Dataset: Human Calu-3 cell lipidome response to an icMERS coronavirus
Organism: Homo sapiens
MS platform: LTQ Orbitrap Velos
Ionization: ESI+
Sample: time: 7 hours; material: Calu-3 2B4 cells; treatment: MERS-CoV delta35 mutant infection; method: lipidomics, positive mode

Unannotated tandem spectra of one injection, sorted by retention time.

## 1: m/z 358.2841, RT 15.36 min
m/z (Th):
227.0770; 228.1543; 229.1338; 302.2383; 320.3096; 322.3159; 340.3479; 341.2376
abundance:
10; 40; 48; 5; 100; 8; 13; 55

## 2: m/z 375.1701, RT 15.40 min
m/z (Th):
263.0464; 319.1088; 375.1714
abundance:
26; 99; 100

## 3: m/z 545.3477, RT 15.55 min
m/z (Th):
184.0225; 185.0304; 485.3328; 526.4235; 527.3975; 528.5070
abundance:
100; 16; 5; 36; 53; 4

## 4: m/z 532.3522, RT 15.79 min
m/z (Th):
319.1084; 375.1716; 431.2336; 487.2964; 532.3525
abundance:
4; 100; 87; 31; 31

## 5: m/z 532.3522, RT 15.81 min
m/z (Th):
431.2225; 487.3123
abundance:
27; 100

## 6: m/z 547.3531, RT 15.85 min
m/z (Th):
208.0632; 486.3641; 487.4464; 505.3519; 529.4555; 530.4622
abundance:
3; 4; 22; 6; 27; 100

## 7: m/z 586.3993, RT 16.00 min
m/z (Th):
135.0206; 431.3198; 487.3307; 525.2527; 526.3455; 527.4570; 528.5861; 530.2122; 544.6033; 545.3304; 550.3922; 551.4366; 568.4446; 569.5447; 586.4062
abundance:
3; 19; 100; 13; 64; 7; 5; 12; 11; 11; 4; 3; 23; 31; 36

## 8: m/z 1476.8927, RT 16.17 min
m/z (Th):
531.3915; 973.7700; 1097.6139; 1194.7844; 1380.7795; 1390.2867; 1395.1235; 1414.7963; 1420.2800; 1432.6553; 1458.8884
abundance:
10; 52; 64; 18; 46; 100; 44; 97; 55; 25; 26

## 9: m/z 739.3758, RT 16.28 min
m/z (Th):
170.0664; 253.1449; 391.3817; 432.4227; 441.3024; 457.5077; 488.4863; 525.4101; 531.4474; 545.3523; 545.9654; 552.7076; 591.5378; 607.5272; 619.3814; 623.3932; 637.9902; 641.5820; 655.2527; 677.2635; 679.5019; 681.5494; 683.5269; 695.1230; 704.3721; 709.2045; 721.5059; 722.3619
abundance:
24; 22; 16; 24; 23; 18; 20; 27; 17; 62; 18; 15; 22; 33; 27; 18; 17; 46; 33; 15; 20; 47; 21; 15; 21; 30; 50; 100

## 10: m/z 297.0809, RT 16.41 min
m/z (Th):
219.0986; 225.1422; 234.1888; 261.2750; 262.2478; 279.2086; 280.2341; 281.0456
abundance:
16; 4; 3; 9; 6; 99; 37; 100

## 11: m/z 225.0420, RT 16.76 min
m/z (Th):
109.0732; 111.0408; 123.0848; 151.1442; 153.0725; 161.1790; 165.1743; 167.1190; 168.9032; 182.1981; 183.1227; 184.0072; 190.1514; 197.0537; 207.1772; 208.1231; 209.0645; 210.1139; 211.0513
abundance:
6; 7; 8; 8; 3; 4; 7; 7; 4; 4; 8; 4; 7; 5; 100; 23; 61; 3; 9

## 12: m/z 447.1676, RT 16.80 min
m/z (Th):
176.9784; 215.0394; 222.9492; 241.0480; 243.1593; 258.9576; 271.1246; 279.1199; 289.0591; 335.1045; 391.0680; 429.3003; 431.1777; 447.1675
abundance:
5; 10; 12; 7; 3; 17; 16; 22; 4; 98; 100; 7; 4; 63

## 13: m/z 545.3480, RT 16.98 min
m/z (Th):
104.1064; 107.9802; 128.9534; 166.8535; 184.0731; 185.0777; 213.0182; 217.1495; 293.6768; 358.3844; 379.9648; 459.3305
abundance:
23; 10; 12; 9; 100; 14; 9; 9; 10; 9; 10; 30

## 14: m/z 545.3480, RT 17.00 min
m/z (Th):
167.9533; 184.0310; 185.0061; 318.3053; 385.2858; 447.4375; 457.4677; 459.3343; 460.2169; 461.3359; 485.2771; 487.4142; 489.2887; 501.3130; 503.3271; 509.7258; 510.5871; 513.4947; 526.7573; 527.4383; 528.4963; 536.6204
abundance:
6; 5; 4; 3; 7; 4; 3; 31; 4; 8; 100; 8; 9; 3; 3; 4; 4; 5; 6; 31; 25; 3

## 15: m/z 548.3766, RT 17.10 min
m/z (Th):
120.9191; 133.0854; 178.8050; 183.1019; 184.0730; 186.9136; 196.0397; 213.1663; 248.9812; 273.1636; 292.2367; 293.2374; 349.2583; 350.2605; 386.1866; 393.3201; 394.3198; 435.3175; 436.3227; 461.3824; 462.3854; 475.3776; 481.2363; 487.2090; 532.7460
abundance:
4; 13; 4; 9; 100; 5; 3; 4; 4; 4; 4; 5; 20; 22; 4; 6; 10; 9; 24; 14; 73; 4; 4; 13; 4

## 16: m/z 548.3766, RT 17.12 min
m/z (Th):
184.0500; 273.0934; 313.3255; 350.3726; 435.2706; 436.4198; 461.4143; 462.4417; 487.4212; 513.3909; 530.6117; 531.3975
abundance:
4; 5; 4; 3; 4; 11; 5; 15; 3; 38; 10; 100

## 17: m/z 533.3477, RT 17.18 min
m/z (Th):
194.9325; 289.0619; 339.2336; 379.3032; 389.3357; 392.2747; 409.2994; 423.0309; 429.3817; 431.1025; 432.3246; 441.3731; 442.4156; 445.4525; 446.3587; 451.2358; 473.3082; 475.2551; 477.3407; 487.2740; 488.4341; 489.2332; 497.3944; 503.5676; 505.5085; 515.3146; 516.5215; 525.0518
abundance:
40; 7; 10; 12; 5; 9; 5; 6; 7; 10; 6; 43; 10; 5; 6; 8; 24; 10; 42; 5; 28; 6; 18; 6; 7; 100; 43; 35

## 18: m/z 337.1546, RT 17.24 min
m/z (Th):
109.0273; 121.0872; 135.1391; 137.1474; 151.0102; 161.1667; 165.1752; 189.2242; 197.1378; 211.1939; 215.2583; 221.2200; 223.2134; 235.2525; 251.2659; 263.3087; 265.1650; 275.3201; 277.1853; 279.2821; 291.3522; 293.2733; 295.3575; 301.3420; 305.3202; 309.3337; 319.3986
abundance:
4; 4; 6; 6; 3; 3; 4; 4; 4; 3; 4; 4; 3; 4; 3; 5; 5; 6; 15; 14; 12; 3; 7; 15; 3; 3; 100

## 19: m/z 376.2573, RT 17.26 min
m/z (Th):
138.1517; 182.1614; 189.1516; 196.1273; 209.1170; 210.0318; 246.2396; 249.1442; 254.0950; 275.2492; 291.1512; 292.2542; 293.1581; 294.2851; 302.2657; 303.2383; 316.2223; 317.0463; 318.3039; 319.1410; 320.1084; 321.1733; 332.3004; 334.2571; 341.2428; 346.2672; 358.2892; 359.2184
abundance:
4; 4; 4; 4; 10; 4; 4; 4; 4; 7; 4; 18; 74; 11; 27; 15; 14; 4; 16; 26; 95; 9; 4; 4; 4; 4; 100; 60

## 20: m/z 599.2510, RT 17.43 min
m/z (Th):
140.1431; 175.0152; 181.0258; 184.0729; 227.0464; 231.0777; 239.0464; 257.0569; 283.1089; 313.1194; 331.1308; 369.1823; 487.1277; 543.1898; 599.2523
abundance:
4; 14; 17; 25; 17; 5; 4; 10; 19; 100; 4; 21; 20; 53; 6

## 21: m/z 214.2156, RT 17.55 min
m/z (Th):
57.0757; 71.0534; 99.0493; 102.0914; 114.1156; 136.1150; 154.1591; 155.0967; 157.1100; 157.9875; 159.0619; 161.1621; 172.1680; 173.0135; 178.2250; 179.1844; 185.1356; 187.0662; 196.1259; 197.2277
abundance:
3; 6; 8; 5; 16; 3; 4; 5; 13; 21; 7; 6; 10; 3; 9; 27; 4; 4; 53; 100

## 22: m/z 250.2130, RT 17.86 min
m/z (Th):
94.9941; 109.1331; 110.0702; 123.0944; 136.0923; 136.9749; 137.9982; 149.0941; 150.8587; 154.0908; 161.0141; 164.9411; 166.1259; 175.0943; 176.0745; 177.1619; 178.1039; 180.1626; 190.1503; 192.1688; 194.1525; 207.0662; 208.1406; 208.9436; 215.2346; 218.1348; 232.1968; 233.2073
abundance:
13; 10; 7; 17; 6; 8; 19; 14; 6; 6; 18; 7; 28; 14; 27; 32; 13; 20; 12; 28; 8; 14; 10; 7; 28; 10; 100; 84

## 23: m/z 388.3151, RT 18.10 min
m/z (Th):
128.9534; 133.0857; 147.1361; 157.8104; 269.2498; 328.2614; 332.1324; 388.3171
abundance:
12; 13; 5; 4; 13; 5; 7; 100

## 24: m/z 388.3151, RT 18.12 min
m/z (Th):
150.0294; 181.1488; 206.1999; 206.9936; 227.1721; 229.2918; 255.3110; 269.3382; 271.2551; 274.9177; 300.2715; 303.1328; 304.0938; 313.2034; 327.3720; 328.2801; 331.0830; 332.1931; 333.2572; 342.4056; 343.4095; 344.3141; 353.3919; 358.2871; 366.0051; 370.2660; 371.2806; 379.3771
abundance:
9; 4; 4; 6; 3; 4; 5; 15; 3; 3; 4; 8; 6; 9; 5; 17; 7; 8; 8; 7; 6; 5; 7; 3; 6; 46; 100; 6

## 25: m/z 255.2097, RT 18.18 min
m/z (Th):
81.0825; 95.1268; 109.0982; 123.0667; 131.0007; 133.1197; 135.0461; 137.1469; 145.0173; 147.1758; 149.0839; 157.0579; 159.0813; 171.0560; 173.0625; 183.0894; 185.1333; 187.0699; 195.0822; 199.0938; 209.2082; 213.1506; 219.1458; 220.2205; 223.1698; 227.1889; 237.1619; 238.2411
abundance:
5; 6; 6; 7; 8; 4; 4; 5; 22; 5; 4; 10; 11; 19; 17; 6; 21; 5; 42; 100; 6; 21; 26; 7; 6; 8; 94; 18

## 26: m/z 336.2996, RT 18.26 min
m/z (Th):
119.0166; 124.0992; 147.1612; 164.1624; 177.1471; 179.1719; 192.1666; 207.2510; 208.7798; 220.1822; 226.1520; 227.0138; 236.1439; 248.2263; 249.1886; 252.1971; 263.2347; 266.2861; 273.2102; 276.2376; 279.1157; 280.3112; 281.2390; 282.3425; 291.3016; 318.3072; 319.2737; 320.1410
abundance:
4; 4; 11; 11; 4; 6; 4; 4; 9; 10; 6; 5; 15; 3; 4; 8; 5; 4; 35; 13; 4; 22; 8; 4; 30; 100; 53; 8

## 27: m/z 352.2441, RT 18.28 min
m/z (Th):
150.0146; 151.0713; 165.0545; 166.1083; 192.1255; 193.1246; 194.0436; 210.1151; 212.1469; 230.1618; 238.2481; 240.2076; 265.2820; 270.2495; 290.2228; 292.1279; 293.2917; 294.3577; 305.2523; 306.3259; 307.3242; 310.2803; 316.2260; 317.3477; 324.2527; 334.2594; 335.2490; 350.3223
abundance:
8; 6; 34; 6; 9; 42; 70; 40; 6; 8; 5; 13; 6; 14; 9; 56; 9; 8; 7; 51; 12; 8; 53; 11; 6; 100; 89; 16

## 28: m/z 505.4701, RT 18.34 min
m/z (Th):
156.1880; 243.1456; 261.2337; 278.2548; 299.1917; 363.4148; 364.3358; 419.3792; 424.3872; 445.4674; 447.4402; 449.3543; 463.3622; 469.4894; 487.4023; 488.3814
abundance:
3; 14; 26; 88; 5; 14; 100; 4; 4; 5; 4; 21; 3; 4; 39; 34

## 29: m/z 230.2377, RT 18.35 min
m/z (Th):
74.0331; 86.0750; 87.9981; 89.0781; 100.1003; 101.0850; 102.0400; 103.0309; 116.1163; 117.0620; 130.1280; 131.1474; 136.0512; 144.1450; 150.0593; 158.1535; 159.1641; 172.1597
abundance:
11; 5; 100; 52; 9; 4; 80; 51; 32; 34; 16; 11; 5; 7; 3; 5; 10; 5

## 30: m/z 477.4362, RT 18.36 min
m/z (Th):
124.8771; 128.9540; 134.8721; 151.0226; 227.9557; 243.1357; 250.2139; 307.3799; 314.2767; 341.3024; 364.2795; 393.0872; 398.9619; 400.4619; 419.3259; 421.2451; 434.2326; 459.3470; 459.3844
abundance:
11; 16; 10; 10; 12; 41; 100; 11; 16; 15; 22; 27; 13; 11; 11; 14; 23; 18; 12

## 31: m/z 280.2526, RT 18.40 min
m/z (Th):
163.0965; 164.0866; 165.0731; 178.1177; 179.1311; 243.1879; 244.1940; 245.1869; 262.2189; 263.2090
abundance:
3; 4; 4; 4; 3; 4; 17; 38; 47; 100

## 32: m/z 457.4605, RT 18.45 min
m/z (Th):
228.2138; 229.1996; 230.1961
abundance:
57; 100; 57

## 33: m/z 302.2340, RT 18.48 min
m/z (Th):
157.1816; 184.2138; 196.0771; 284.2935; 302.2354
abundance:
4; 4; 4; 5; 100

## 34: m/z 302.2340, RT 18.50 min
m/z (Th):
150.0697; 161.2039; 177.1687; 187.1976; 201.2014; 206.1452; 218.2311; 243.1623; 266.2065; 267.2712; 284.2526; 285.2395
abundance:
4; 3; 3; 3; 9; 5; 5; 3; 3; 22; 24; 100

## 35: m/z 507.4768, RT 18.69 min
m/z (Th):
104.1066; 111.1491; 133.0185; 149.1331; 166.0883; 170.8941; 190.9403; 227.0669; 235.8564; 279.7006; 280.2010; 363.2631; 393.3875; 478.3275
abundance:
54; 14; 13; 14; 54; 14; 15; 21; 14; 100; 32; 15; 14; 41

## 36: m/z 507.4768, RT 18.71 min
m/z (Th):
209.0468; 279.3060; 280.2785; 281.2344; 291.1785; 301.0598; 309.2574; 321.2501; 342.1630; 377.2377; 394.4079; 409.3942; 419.3710; 421.4240; 422.3851; 425.3874; 431.4709; 447.2787; 448.3191; 449.5142; 451.3871; 465.2654; 471.4666; 478.5461; 479.3690; 489.4336; 490.4332; 498.7439
abundance:
8; 16; 23; 11; 6; 10; 8; 6; 10; 7; 19; 15; 11; 7; 19; 7; 12; 33; 7; 15; 13; 8; 11; 10; 9; 100; 44; 17

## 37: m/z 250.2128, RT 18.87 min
m/z (Th):
81.1175; 95.0893; 109.1153; 111.1302; 120.9187; 122.0503; 124.1653; 137.1231; 138.0946; 149.1686; 151.1570; 167.1653; 170.1209; 208.2067; 231.2593
abundance:
23; 17; 21; 35; 14; 4; 20; 27; 13; 15; 5; 7; 8; 29; 100

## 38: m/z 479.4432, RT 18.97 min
m/z (Th):
251.1950; 419.3110; 420.3051; 421.3346; 461.3587
abundance:
5; 100; 97; 17; 12

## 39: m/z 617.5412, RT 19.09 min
m/z (Th):
140.0434; 462.4904; 476.4853; 477.4689; 478.4603; 502.5091; 503.4947; 504.4847; 505.4741; 601.6168
abundance:
3; 9; 13; 24; 8; 9; 53; 100; 28; 3

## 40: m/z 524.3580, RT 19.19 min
m/z (Th):
184.0290; 184.9994; 186.0226; 273.1720; 274.1460; 339.3840; 464.4524; 504.4508; 506.4356; 507.4358
abundance:
91; 38; 25; 10; 9; 4; 3; 4; 100; 5

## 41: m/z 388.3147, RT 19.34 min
m/z (Th):
141.0389; 220.1543; 233.1868; 235.1163; 254.1955; 255.1227; 256.0426; 269.0977; 272.1786; 276.1233; 286.2815; 300.1693; 302.3046; 304.2490; 311.2306; 328.1737; 329.0691; 331.2563; 332.1442; 344.2087; 345.2776; 346.4115; 353.3120; 370.2999; 371.2512; 372.4417; 374.2983; 379.6832
abundance:
4; 4; 4; 9; 3; 5; 3; 8; 5; 7; 4; 6; 3; 3; 5; 12; 11; 5; 7; 3; 4; 3; 18; 47; 100; 11; 5; 10

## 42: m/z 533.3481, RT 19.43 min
m/z (Th):
305.3137; 313.2548; 389.3484; 392.3366; 413.3025; 417.4430; 421.4640; 431.3802; 444.3825; 447.5500; 448.5207; 451.3156; 455.5250; 459.4641; 471.4781; 472.7976; 473.4901; 474.4720; 475.4732; 477.3574; 487.3452; 488.6829; 489.5794; 497.3540; 498.3065; 515.3732; 516.4792; 525.1414
abundance:
6; 5; 9; 9; 11; 6; 7; 12; 5; 5; 7; 10; 5; 6; 6; 11; 37; 13; 18; 12; 22; 10; 7; 9; 5; 100; 23; 23

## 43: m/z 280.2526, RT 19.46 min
m/z (Th):
165.1161; 178.1153; 179.1417; 244.2188; 245.2281; 262.2555; 263.2357
abundance:
3; 3; 4; 11; 37; 29; 100

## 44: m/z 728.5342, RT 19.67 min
m/z (Th):
307.1087; 363.1712; 419.2339; 475.2957
abundance:
16; 100; 30; 3

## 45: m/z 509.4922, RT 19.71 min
m/z (Th):
184.0739; 220.2112; 247.1085; 251.0144; 255.2503; 401.0412; 420.8030; 453.2195
abundance:
88; 73; 66; 50; 100; 46; 42; 50

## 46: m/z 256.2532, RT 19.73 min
m/z (Th):
150.1148; 164.1285; 219.2769; 220.2093; 221.2100; 237.2898; 238.2167; 239.1937
abundance:
3; 4; 3; 57; 12; 5; 100; 26

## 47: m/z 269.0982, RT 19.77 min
m/z (Th):
95.0913; 109.0634; 111.0988; 121.0588; 123.0545; 125.0341; 127.0723; 135.0528; 137.0694; 141.0727; 149.0146; 151.0792; 155.0059; 163.1424; 167.1469; 177.1685; 193.1079; 233.1854; 237.2241; 251.1712; 252.1840
abundance:
5; 6; 8; 4; 8; 4; 4; 5; 14; 4; 12; 3; 7; 6; 6; 3; 4; 68; 3; 100; 15

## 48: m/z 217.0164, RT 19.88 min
m/z (Th):
95.0225; 107.0952; 110.9724; 119.0540; 121.1555; 128.9978; 133.0571; 135.1785; 145.0995; 147.1253; 149.1085; 155.0826; 157.1537; 157.9593; 159.1154; 160.9539; 173.1036; 175.1286; 175.9495; 180.1622; 189.1624; 198.1589; 199.1357; 200.2525
abundance:
3; 4; 15; 5; 7; 6; 26; 14; 4; 42; 9; 57; 73; 6; 8; 37; 100; 54; 9; 3; 34; 10; 93; 3

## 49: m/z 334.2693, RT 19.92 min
m/z (Th):
123.1615; 149.0470; 151.1128; 176.1269; 190.0938; 191.1933; 212.1431; 223.0471; 238.2009; 240.1410; 244.0115; 264.0043; 274.1729; 276.1155; 277.1345; 278.1556; 280.2994; 287.2780; 290.2629; 291.9274; 293.1459; 298.2241; 299.3641; 300.3369; 304.3369; 306.2313; 316.2745; 317.3086
abundance:
8; 8; 11; 8; 7; 6; 12; 8; 11; 6; 7; 8; 11; 15; 6; 23; 7; 6; 11; 14; 20; 7; 8; 12; 90; 12; 100; 81

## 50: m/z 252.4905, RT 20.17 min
m/z (Th):
109.0836; 138.0348; 151.1498; 156.1468; 183.2135; 193.1223; 195.0729; 207.1152; 211.0987; 217.1588; 234.1753; 235.2047; 236.1966
abundance:
4; 6; 5; 4; 6; 11; 5; 4; 11; 42; 18; 100; 10

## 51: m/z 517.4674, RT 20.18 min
m/z (Th):
99.9318; 103.9092; 135.8502; 163.1106; 175.1466; 184.0724; 210.1094; 237.9547; 238.1410; 238.2560; 258.2463; 327.0237; 345.3281; 353.0592; 417.2381; 453.7628; 477.4633
abundance:
11; 8; 8; 9; 11; 35; 10; 10; 100; 11; 9; 10; 10; 10; 16; 9; 11
